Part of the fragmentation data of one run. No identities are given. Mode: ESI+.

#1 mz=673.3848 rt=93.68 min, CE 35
M/Z	Abund
293.1930	27
333.1971	10
341.3376	11
363.3611	18
367.3348	33
409.4408	9
411.2995	12
417.2821	18
423.3749	12
501.5677	17
521.4437	12
529.4332	9
531.7658	16
532.5281	10
541.0112	14
547.7557	15
567.4120	37
571.5648	9
581.4426	37
587.2403	36
588.7811	9
615.5500	100
627.0457	16
629.3318	43
641.0667	12
645.3365	26
654.5421	28
655.3747	93

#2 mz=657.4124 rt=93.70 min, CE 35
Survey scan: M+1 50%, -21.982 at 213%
M/Z	Abund
401.3646	2
459.4355	4
493.4564	9
507.4770	8
551.5530	15
565.5020	21
599.4966	100
638.5743	2
639.5662	8

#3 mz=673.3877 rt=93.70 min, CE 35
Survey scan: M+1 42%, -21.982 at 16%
M/Z	Abund
253.0132	6
293.1447	10
323.3747	6
349.3356	7
367.1426	15
385.1638	6
401.3785	6
473.2651	7
501.5547	8
509.7405	7
515.6611	7
523.2787	6
531.5743	5
539.3328	5
543.3126	16
558.0969	5
561.4709	10
567.2580	25
581.4980	22
587.3816	24
612.5259	7
614.3396	5
615.5663	100
627.4744	5
629.2983	32
641.2554	14
654.5269	24
655.5378	46

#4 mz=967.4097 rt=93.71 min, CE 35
M/Z	Abund
406.3716	9
431.3381	7
501.5527	8
509.0480	17
618.9564	20
635.8150	8
638.3550	11
654.9578	11
682.2939	9
683.8846	8
684.5490	23
741.6811	17
776.6000	8
786.9556	11
815.6833	8
817.6810	8
824.0338	11
833.4424	19
855.6450	19
908.9194	12
909.8520	8
911.0005	9
921.2425	11
923.5157	20
930.9061	9
933.8974	9
948.5839	100
949.6801	25

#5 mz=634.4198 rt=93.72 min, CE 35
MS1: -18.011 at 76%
M/Z	Abund
220.9958	8
239.0488	10
263.1719	8
312.0942	11
313.3004	7
319.1754	11
377.3934	12
381.2990	22
384.8423	9
416.2482	7
419.3962	11
447.1416	13
484.7839	8
488.2689	8
492.5195	9
493.5808	9
521.2523	9
553.1415	11
575.4832	10
579.5562	8
587.4005	8
589.4943	7
597.4788	17
598.4446	17
615.4124	100
616.5115	76
617.2955	36
618.1213	10

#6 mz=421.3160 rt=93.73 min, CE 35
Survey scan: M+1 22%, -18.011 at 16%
M/Z	Abund
159.0148	4
163.0556	9
187.0942	7
189.0509	4
247.1732	8
287.3492	6
305.3096	6
307.1604	4
313.1337	7
319.3004	5
321.2529	4
322.8585	4
333.0113	6
337.3088	23
359.0678	4
361.2996	9
363.2853	42
364.0840	4
365.3698	5
375.2307	8
377.3942	5
385.2518	14
386.2690	5
391.2538	27
392.7710	4
402.7267	33
403.3394	100
404.3406	11

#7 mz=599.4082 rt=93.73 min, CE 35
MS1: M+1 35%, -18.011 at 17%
M/Z	Abund
209.2681	7
221.1881	41
222.1382	7
233.2164	14
262.1727	11
287.1749	7
299.2419	8
301.2827	7
321.3264	7
323.2444	20
365.3306	7
367.2056	18
373.3765	8
377.3180	15
389.3933	7
391.3351	27
411.3209	80
431.1961	13
507.3944	65
508.4743	35
529.4493	7
557.3293	10
558.2521	29
563.4714	19
564.5132	7
581.5073	100
582.4580	51
583.3766	10

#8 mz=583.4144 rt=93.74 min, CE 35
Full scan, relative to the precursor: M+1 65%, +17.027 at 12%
M/Z	Abund
197.1349	5
221.0150	9
249.2450	5
297.2868	6
315.3199	6
361.1576	5
375.3580	11
385.4136	5
397.3678	5
408.8455	4
415.3199	5
419.3320	8
427.4250	7
473.5377	5
483.5329	8
485.3832	8
490.8241	8
491.5084	22
509.4167	5
519.3137	5
523.3875	4
525.5789	4
527.5573	4
533.9570	6
547.4928	12
564.5457	18
565.4365	100
568.4820	5

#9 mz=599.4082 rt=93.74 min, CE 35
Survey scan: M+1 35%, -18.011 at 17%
M/Z	Abund
221.1269	9
222.2213	8
255.0756	9
257.2085	7
262.1641	8
323.1547	19
365.3724	7
366.2758	11
367.2227	19
379.2212	10
391.0298	6
392.2297	6
393.3677	7
411.2697	100
412.3214	10
420.7227	8
507.3203	5
508.4385	18
509.6987	5
527.4905	7
529.4094	11
557.3134	15
558.3254	35
559.4043	6
564.5600	6
565.6064	7
582.5247	43
583.5269	34

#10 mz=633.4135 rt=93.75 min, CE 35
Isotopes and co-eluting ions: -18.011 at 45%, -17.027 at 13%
M/Z	Abund
213.1308	6
251.1646	6
281.2034	6
300.0679	7
329.3524	7
347.4061	10
375.3839	9
378.6935	7
407.2251	10
433.3335	6
442.4039	6
443.1583	10
459.2658	8
461.2755	7
475.3140	6
481.7369	7
491.5246	9
501.2722	6
506.5020	9
513.5564	7
545.5275	7
573.6194	8
575.5014	14
587.2847	8
589.3854	6
597.5368	11
614.4739	64
615.5605	100

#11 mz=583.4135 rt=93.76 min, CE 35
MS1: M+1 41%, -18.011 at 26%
M/Z	Abund
209.2567	5
221.1507	11
247.2559	5
263.1967	6
277.1839	5
283.2460	5
287.2974	5
323.3196	5
343.3422	7
349.2906	6
357.3604	6
361.4154	5
365.3943	6
411.3660	7
415.2089	8
419.4052	7
485.4138	5
491.4259	28
507.4753	5
509.3878	12
523.3985	9
525.4992	12
527.3814	8
537.3237	5
541.4353	5
547.3738	14
564.6683	22
565.4847	100

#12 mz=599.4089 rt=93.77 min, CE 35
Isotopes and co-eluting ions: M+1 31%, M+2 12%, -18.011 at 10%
M/Z	Abund
221.1431	8
222.2500	7
255.0992	9
257.1406	6
262.1677	7
323.2054	18
339.2827	6
365.3869	5
366.2319	6
367.2617	22
379.2481	9
391.2379	8
392.3163	10
393.3646	6
411.3844	100
412.4363	10
420.4229	6
475.2996	5
507.5042	5
508.5138	13
509.4274	5
529.4197	11
557.4840	12
558.3802	39
559.3912	8
565.6027	6
582.5264	32
583.4639	42

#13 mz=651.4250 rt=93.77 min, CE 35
M/Z	Abund
271.0640	100
433.2074	4
475.3326	4
519.1979	63
565.0717	5
632.6860	5
633.5517	4

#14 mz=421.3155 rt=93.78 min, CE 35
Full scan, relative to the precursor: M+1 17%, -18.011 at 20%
M/Z	Abund
159.1357	4
163.0737	4
175.0053	4
187.1203	4
219.1471	4
239.2072	5
245.1272	4
247.0961	4
271.0887	4
287.2086	3
299.1507	6
317.2904	5
319.2802	5
321.2731	6
333.2695	4
337.1926	16
344.3275	4
361.4176	10
363.1558	24
365.3490	6
375.4340	7
377.3559	3
379.4534	5
385.1606	12
391.2190	21
393.2839	8
403.2094	100
404.3800	3

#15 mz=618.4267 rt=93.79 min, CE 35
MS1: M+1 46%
M/Z	Abund
211.1506	11
221.1114	13
225.0403	16
233.2170	16
234.1699	15
255.0377	23
270.0693	22
271.2674	12
274.2319	13
285.1692	15
314.2195	11
338.3984	18
361.3510	12
362.3522	12
365.2853	15
366.3913	18
383.4039	12
384.2712	15
414.4164	16
415.4517	30
490.4512	13
491.3762	20
561.2717	20
565.4930	15
568.6241	21
583.3555	100
601.4783	100
602.4360	25

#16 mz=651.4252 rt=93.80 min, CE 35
M/Z	Abund
271.0669	100
433.1408	5
475.2459	3
501.1263	2
519.2171	66
565.1418	6
632.5336	2
633.3749	5

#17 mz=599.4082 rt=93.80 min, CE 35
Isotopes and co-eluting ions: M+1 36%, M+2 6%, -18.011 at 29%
M/Z	Abund
203.1235	10
209.2366	12
221.1041	36
233.2269	12
262.1937	9
273.1996	8
299.3326	11
311.2435	9
313.3615	8
323.2835	10
367.3617	13
373.4158	11
377.3286	14
379.4296	8
391.3319	16
411.2594	48
419.3349	8
431.3217	12
441.4023	10
507.4056	58
508.3360	18
541.4762	11
542.4908	8
557.8317	11
558.4809	16
563.5283	17
581.4877	100
582.4705	58

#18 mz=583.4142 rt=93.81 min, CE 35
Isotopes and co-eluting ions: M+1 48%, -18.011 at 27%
M/Z	Abund
221.2199	8
223.1921	5
227.1924	7
233.1814	5
275.3270	5
283.2601	4
301.3716	5
305.1989	4
343.2887	7
345.1745	4
357.2023	4
385.2382	5
395.3467	6
411.3644	4
415.4012	6
428.4892	4
443.2524	4
473.4647	4
491.4229	20
492.4805	13
509.4207	7
523.4572	4
525.5967	7
547.3459	8
548.5435	7
565.4263	100
566.4473	38
567.3698	6

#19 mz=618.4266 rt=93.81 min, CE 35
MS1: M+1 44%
M/Z	Abund
210.2134	14
221.2616	17
225.1829	13
226.2585	12
233.1244	13
234.1075	13
247.2153	12
255.1444	16
261.2847	12
272.1460	20
273.3262	12
274.2031	11
285.3358	14
350.3387	15
366.2628	12
383.3680	18
384.3259	32
400.4105	12
402.4260	14
413.3514	11
491.4841	31
561.3174	16
565.2952	11
568.4153	19
583.4129	100
584.4134	17
601.4589	96
602.5094	45

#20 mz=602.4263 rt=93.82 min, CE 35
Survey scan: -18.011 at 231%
M/Z	Abund
221.2167	7
225.2594	9
255.2161	11
323.2433	22
324.3029	9
339.2386	8
361.1981	10
367.2145	12
368.1601	8
379.3405	12
380.3035	7
392.3868	8
393.3271	10
395.3049	8
411.2809	71
412.4236	39
415.2580	17
422.3574	8
491.4626	9
501.3517	8
509.5883	15
521.4088	11
558.3725	29
559.3962	23
565.5636	27
566.4800	14
583.5098	100
584.4230	47

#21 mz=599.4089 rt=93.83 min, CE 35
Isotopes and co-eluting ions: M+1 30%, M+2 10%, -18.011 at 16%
M/Z	Abund
209.0575	10
221.0977	37
233.1985	14
247.2450	8
273.2135	12
279.1680	8
299.1487	10
311.1630	6
313.3500	9
317.2789	7
361.3733	7
365.3641	8
373.2601	10
377.3577	15
383.3401	7
387.2990	11
391.2722	20
419.4777	9
431.3463	21
445.4326	7
457.3768	8
489.3427	8
507.4095	67
525.3644	7
541.4981	14
563.5652	20
580.6581	21
581.4952	100

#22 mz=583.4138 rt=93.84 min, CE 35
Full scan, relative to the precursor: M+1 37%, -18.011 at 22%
M/Z	Abund
181.1210	5
207.1778	5
209.2017	4
211.1754	5
221.1605	11
225.0972	5
299.3400	5
301.3275	5
343.3710	6
349.3209	7
375.2596	12
385.4636	6
395.4274	7
403.4311	6
415.4726	6
425.4125	5
473.5559	5
491.4670	21
492.5405	7
509.5678	6
523.5630	5
525.4583	8
526.5027	5
527.5824	7
547.4871	12
565.4551	100
566.4791	36
567.4262	5

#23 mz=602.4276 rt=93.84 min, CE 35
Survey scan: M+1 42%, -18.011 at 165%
M/Z	Abund
221.1510	13
225.1227	14
255.0302	8
281.2959	8
319.3132	7
323.0069	16
337.2665	7
339.2966	7
349.3691	9
367.2679	16
368.4023	7
379.3095	7
391.3121	10
393.4739	6
411.3629	67
412.4012	40
415.5104	11
421.3895	13
422.3719	9
429.3131	8
509.4026	11
556.8950	8
558.1954	35
559.3064	17
565.5321	18
566.3920	12
583.4375	100
584.5254	72

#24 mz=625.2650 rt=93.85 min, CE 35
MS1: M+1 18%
M/Z	Abund
547.3358	2
564.3421	4
565.4912	2
575.3787	6
589.4284	5
607.3208	100

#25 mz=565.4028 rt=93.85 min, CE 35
M/Z	Abund
209.1078	4
211.1511	4
220.8275	4
223.1512	3
225.2693	3
271.0787	100
299.3004	4
331.3401	4
343.3696	6
345.3680	3
353.2057	3
357.2878	5
371.3574	3
385.3999	7
397.3088	5
403.3619	4
407.4771	3
409.2934	4
433.1264	40
459.2388	3
473.4586	8
491.4093	4
505.4937	4
507.4824	11
509.4534	5
529.4097	4
546.6828	8
547.4933	37

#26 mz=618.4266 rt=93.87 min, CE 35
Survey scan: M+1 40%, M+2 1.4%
M/Z	Abund
207.1514	14
221.0887	27
225.1828	21
233.1376	24
237.1975	11
247.2355	16
255.2664	23
263.3152	11
273.2116	13
287.2299	11
299.2939	12
322.2531	11
337.3705	14
365.2606	19
377.4130	12
381.3345	14
383.3596	22
401.4914	14
414.4478	18
431.3623	23
490.4883	25
559.6163	11
564.5344	15
567.4774	15
581.9941	47
582.6233	100
599.5302	81
600.4438	79

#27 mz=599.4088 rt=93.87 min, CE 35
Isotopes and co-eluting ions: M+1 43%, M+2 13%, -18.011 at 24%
M/Z	Abund
207.0857	6
221.0787	32
227.0733	6
233.2435	13
247.2127	6
277.2570	6
287.1465	9
311.1504	8
343.2078	7
365.3777	11
373.2981	7
375.3914	5
377.3427	15
379.1933	6
391.3508	18
401.2493	6
415.3890	7
417.4764	6
419.4308	12
431.4331	17
441.3756	6
489.4950	6
507.4990	65
523.5617	7
541.3368	16
563.5223	18
580.6625	23
581.5034	100

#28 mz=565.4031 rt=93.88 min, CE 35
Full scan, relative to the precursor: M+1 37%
M/Z	Abund
211.1662	4
221.1775	7
253.1624	6
265.1260	4
271.1238	100
277.3289	4
279.3332	4
291.1956	5
331.3441	6
339.3107	4
345.3105	4
357.3447	9
381.3708	5
397.2080	5
403.3014	5
407.3690	4
409.2140	4
425.2620	4
432.6698	6
433.2750	39
459.5096	5
465.3184	6
473.4277	15
491.4457	6
507.4877	13
509.6035	7
546.8869	19
547.5457	34

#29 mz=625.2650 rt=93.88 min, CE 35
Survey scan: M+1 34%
M/Z	Abund
575.3311	7
589.3058	6
607.3326	100

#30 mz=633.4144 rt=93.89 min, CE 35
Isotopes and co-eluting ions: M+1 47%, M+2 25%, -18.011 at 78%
M/Z	Abund
233.0614	5
275.2720	5
287.1237	5
289.1703	5
363.3361	6
377.3139	7
403.2719	5
461.0537	9
481.3082	6
483.7244	6
491.4490	19
492.4100	16
499.8391	5
531.4178	5
541.6271	4
545.5057	5
572.3120	5
573.4347	13
574.6892	6
575.5244	5
577.6306	4
590.6642	5
597.1818	12
597.8753	8
601.4124	14
614.4989	98
615.5382	100
616.3587	5

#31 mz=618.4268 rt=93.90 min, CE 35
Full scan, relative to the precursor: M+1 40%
M/Z	Abund
207.1356	14
209.2138	19
221.1849	34
223.2024	12
225.0606	16
233.2182	19
237.1753	10
255.2122	18
269.3134	11
273.2199	12
287.2612	11
299.2315	18
337.2426	11
345.3926	10
364.3303	11
365.3718	14
383.3668	25
401.4004	12
414.1511	28
431.4330	22
490.4346	37
526.3536	13
564.4052	12
567.5591	13
581.7515	17
582.5627	100
599.5436	78
600.5081	86

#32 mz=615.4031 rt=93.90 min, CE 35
M/Z	Abund
183.0036	10
195.1523	10
221.2100	11
227.1309	9
233.0847	7
285.2408	10
325.2863	9
337.2520	7
359.3856	7
389.2682	8
393.2244	11
411.4204	9
429.4801	10
441.3033	10
517.4867	9
521.9100	7
523.4634	23
527.3144	6
539.2798	7
541.2501	9
556.8704	11
559.3745	8
565.2248	9
569.3010	19
579.6180	12
583.5374	6
596.8184	56
597.6468	100

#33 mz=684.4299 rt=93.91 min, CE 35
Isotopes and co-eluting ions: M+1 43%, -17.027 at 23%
M/Z	Abund
217.1863	24
345.4021	21
401.3165	22
418.4596	30
425.1312	25
426.3755	40
429.1754	27
484.2173	27
487.2068	26
508.5267	26
527.4553	35
533.8442	38
550.8279	33
554.6547	23
568.2167	25
586.4068	19
591.9476	17
598.2458	34
622.7517	34
624.5880	33
625.7111	54
626.7981	26
627.9096	21
637.5437	17
639.1404	34
645.8726	23
665.8122	77
666.7289	100

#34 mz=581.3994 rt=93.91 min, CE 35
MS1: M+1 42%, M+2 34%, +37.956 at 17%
M/Z	Abund
199.1839	6
221.1512	9
223.2557	6
237.0711	6
271.3069	7
281.2709	7
287.2544	7
317.2883	6
347.3802	8
373.3673	14
399.4260	7
407.3655	16
409.4092	6
413.4132	12
423.3900	8
427.3313	8
489.4023	11
520.6260	8
521.5421	10
522.5577	7
523.5315	12
525.3889	11
537.3517	11
544.8582	7
545.6704	7
553.5272	8
562.4609	16
563.4577	100

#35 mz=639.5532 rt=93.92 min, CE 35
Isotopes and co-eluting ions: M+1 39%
M/Z	Abund
205.1181	9
327.1888	9
361.2482	6
369.2408	16
371.4351	13
387.3581	13
389.2838	78
404.8647	6
406.8908	29
467.2238	11
471.1906	7
475.5247	9
495.7631	7
547.4863	12
553.2070	7
563.3752	18
567.5144	6
579.4171	21
580.3385	9
581.5812	58
593.4852	8
603.5270	12
607.4495	25
611.7068	19
620.8757	28
621.6212	100
622.5085	9
632.7980	7

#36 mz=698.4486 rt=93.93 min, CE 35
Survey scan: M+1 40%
M/Z	Abund
331.2896	17
347.2201	15
353.4228	18
390.4501	16
396.6776	19
423.4325	20
446.5276	21
451.4619	26
487.3890	77
488.5103	17
513.3668	16
521.4870	41
522.5269	67
525.4528	28
563.1286	16
595.8790	18
601.6859	20
613.6626	26
624.3090	41
627.5243	25
637.7940	16
640.5097	17
643.4013	44
652.7040	59
653.5626	26
679.6528	100
680.3660	91
681.2468	38

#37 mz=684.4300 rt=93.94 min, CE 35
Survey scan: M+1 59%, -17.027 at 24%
M/Z	Abund
258.2129	13
337.1550	16
361.3680	16
386.3060	17
389.3646	32
469.1362	17
478.4769	14
487.2527	15
491.5015	14
518.4426	17
521.3610	17
525.1996	13
552.4755	26
554.6265	13
593.3600	15
621.0597	18
622.6766	20
624.5145	27
626.1103	36
626.7971	17
639.6827	15
641.5479	34
647.7259	17
649.0706	22
651.7918	17
665.7602	60
666.7177	100
667.7827	18

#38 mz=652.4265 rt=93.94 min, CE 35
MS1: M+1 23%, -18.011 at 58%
M/Z	Abund
271.0742	87
272.0999	100
309.2280	2
313.1640	3
382.9988	3
387.4068	2
397.2784	3
404.1421	2
409.3612	2
433.1035	3
434.2556	8
449.3986	3
458.4468	2
476.2966	6
501.7870	2
519.0975	26
520.2086	95
563.2620	3
565.0999	5
566.1567	9
592.4420	5
593.6194	4
605.5034	4
606.5502	4
616.4033	3
617.8181	3
633.6657	29
634.5143	16

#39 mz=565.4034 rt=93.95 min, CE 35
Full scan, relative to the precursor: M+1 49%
M/Z	Abund
221.1658	17
235.1211	17
237.2092	17
253.2506	18
265.1889	18
271.0876	77
271.9704	60
287.2647	20
289.1884	15
299.2703	22
317.2972	16
331.2367	20
345.3685	18
357.2278	17
385.3978	22
413.1142	14
434.2129	40
465.4005	16
466.4174	15
473.4963	25
474.3970	17
489.5393	15
507.5118	26
508.3071	24
509.5125	29
510.4030	21
547.5118	83
548.4456	100

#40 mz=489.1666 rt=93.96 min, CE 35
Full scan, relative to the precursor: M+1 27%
M/Z	Abund
265.1148	6
317.1333	11
339.2518	8
349.3511	7
355.1860	8
359.2505	8
383.2080	6
396.4664	25
397.4001	10
414.4240	9
415.3688	11
425.3618	6
429.3299	12
430.4212	6
431.3008	14
432.2625	8
434.4715	7
442.4171	7
443.4241	9
445.4738	7
452.4243	9
457.4213	8
461.4846	6
470.4352	56
471.4654	100
472.5372	9
473.4657	86
474.4762	28

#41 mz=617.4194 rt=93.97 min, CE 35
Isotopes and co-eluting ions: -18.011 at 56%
M/Z	Abund
181.1130	7
208.9736	4
221.1453	7
233.1790	4
247.2258	5
275.1621	5
299.1384	5
311.0909	4
331.3196	4
355.3248	4
361.3624	4
365.2748	6
375.4141	4
377.3889	5
391.4509	6
430.7113	5
431.4247	22
443.3660	5
445.4630	5
523.3984	4
525.4525	8
541.4686	5
557.3376	5
559.6085	11
575.3716	4
581.3346	26
598.6243	22
599.5126	100

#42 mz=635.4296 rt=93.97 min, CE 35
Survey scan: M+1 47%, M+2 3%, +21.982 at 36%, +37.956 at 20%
M/Z	Abund
221.1399	7
265.1370	6
267.2181	5
286.3102	5
326.2410	6
335.0331	5
377.4491	5
378.3831	13
381.2068	28
393.1940	8
407.1193	7
417.4946	5
431.3226	7
450.2418	9
492.5086	7
543.2943	6
549.5427	8
568.8929	9
574.7111	10
575.5588	19
588.4640	6
589.2847	9
591.6061	8
598.5419	16
599.4074	23
616.4736	100
617.4355	71
618.3666	11

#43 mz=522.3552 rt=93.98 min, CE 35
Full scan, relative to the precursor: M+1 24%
M/Z	Abund
184.0981	30
293.2764	5
503.3540	3
504.4488	100

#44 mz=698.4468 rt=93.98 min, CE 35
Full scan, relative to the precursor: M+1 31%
M/Z	Abund
298.3054	14
331.3398	19
352.0876	15
367.2181	22
389.3889	13
423.5051	15
441.4826	19
461.4146	19
469.4016	25
487.3887	44
492.5502	14
515.5128	27
521.6179	40
522.4268	30
526.4389	16
527.5157	15
563.5242	16
582.8129	23
585.5245	21
609.7773	15
637.5353	22
640.4716	18
645.4952	39
652.3933	17
663.4551	28
679.5402	100
680.4576	90
681.6683	16

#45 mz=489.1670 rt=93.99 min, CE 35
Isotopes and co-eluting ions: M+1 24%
M/Z	Abund
317.0085	11
319.1704	10
323.2012	6
337.3274	7
339.0925	12
351.7290	7
355.1528	11
357.3364	7
360.2204	9
373.3327	7
379.3756	7
386.7288	8
389.3170	7
390.3902	8
396.3345	33
397.4325	8
401.1975	17
415.3373	11
431.4830	9
443.2232	6
444.1144	11
453.3559	12
457.0689	7
470.3821	72
471.3802	65
472.4548	13
473.4589	100
474.5208	34

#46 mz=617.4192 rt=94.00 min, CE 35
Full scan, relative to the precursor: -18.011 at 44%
M/Z	Abund
209.2080	6
221.2354	7
225.1352	4
233.2055	4
275.3273	4
327.3369	5
347.4240	4
355.4144	4
357.2168	5
364.2934	5
365.3539	5
373.2640	4
377.2803	11
391.4097	7
393.3590	4
431.4315	20
445.4084	5
449.4656	4
499.4026	4
523.4821	5
524.4992	5
557.6077	4
559.5676	17
575.6363	6
580.4971	4
581.5707	11
598.4450	25
599.5095	100

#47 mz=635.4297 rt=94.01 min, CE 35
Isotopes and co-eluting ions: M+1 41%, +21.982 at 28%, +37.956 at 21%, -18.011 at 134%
M/Z	Abund
235.1898	8
285.2966	9
304.2366	9
348.3792	7
376.3356	8
377.3214	9
381.2531	22
383.2844	7
429.5198	13
434.9622	12
485.2546	8
492.2855	8
493.6038	12
494.6964	8
503.5927	7
506.5766	12
571.5427	7
574.8389	18
575.5439	22
588.4106	7
589.4277	8
591.3972	8
599.3522	46
600.8713	12
603.5639	16
616.4891	100
617.4391	94
618.1398	28

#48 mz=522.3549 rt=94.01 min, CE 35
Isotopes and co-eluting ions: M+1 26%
M/Z	Abund
184.0901	28
293.1681	3
504.3819	100

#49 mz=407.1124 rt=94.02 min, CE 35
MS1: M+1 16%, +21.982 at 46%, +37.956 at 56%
M/Z	Abund
130.9402	14
135.0410	6
145.0956	6
159.0037	9
163.0712	79
173.0565	16
191.0227	23
217.0496	51
229.0251	58
243.1502	7
245.0833	20
307.3246	2
319.1033	3
347.1321	5
349.1908	3
351.2151	9
357.1354	5
361.2328	7
365.2936	3
366.0636	2
370.3417	3
371.3319	3
374.4170	5
375.2176	10
379.2031	100
388.4786	14
389.2475	27
392.3264	3

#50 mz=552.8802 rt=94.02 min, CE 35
M/Z	Abund
315.2160	11
337.3278	12
351.1812	16
354.3851	12
379.2231	11
383.2462	15
451.4406	13
454.5345	10
470.0750	13
479.3468	29
482.4626	10
485.1387	13
492.5264	21
493.7479	28
494.3900	22
495.2903	26
496.3937	32
499.6087	16
503.3957	10
507.3797	24
510.0435	11
517.2026	35
521.5477	13
524.3132	10
525.4843	16
528.9681	11
534.5427	92
535.4642	100

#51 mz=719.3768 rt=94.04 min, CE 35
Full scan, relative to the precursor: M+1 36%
M/Z	Abund
306.3069	10
351.3485	16
369.3539	10
405.4630	11
424.2427	11
434.3478	15
441.4760	14
469.4926	10
475.4614	37
482.5058	10
487.5192	16
504.5294	14
507.3591	32
535.0790	12
548.7930	13
553.7354	10
584.3451	29
590.6477	12
607.7165	13
620.4350	12
627.0075	19
659.6259	10
661.5270	18
662.6355	11
668.9817	12
675.3742	21
700.4657	100
701.6357	75

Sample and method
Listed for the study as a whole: Petroselinum crispum, blank sample
Mass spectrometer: LTQ-FT (Thermo Fisher Scientific)
This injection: organism: Petroselinum crispum; treatment: cultivation shelf grown; cultivar: Paramount; tissue: shoot
Study: LC-MS analysis of parsley
Repository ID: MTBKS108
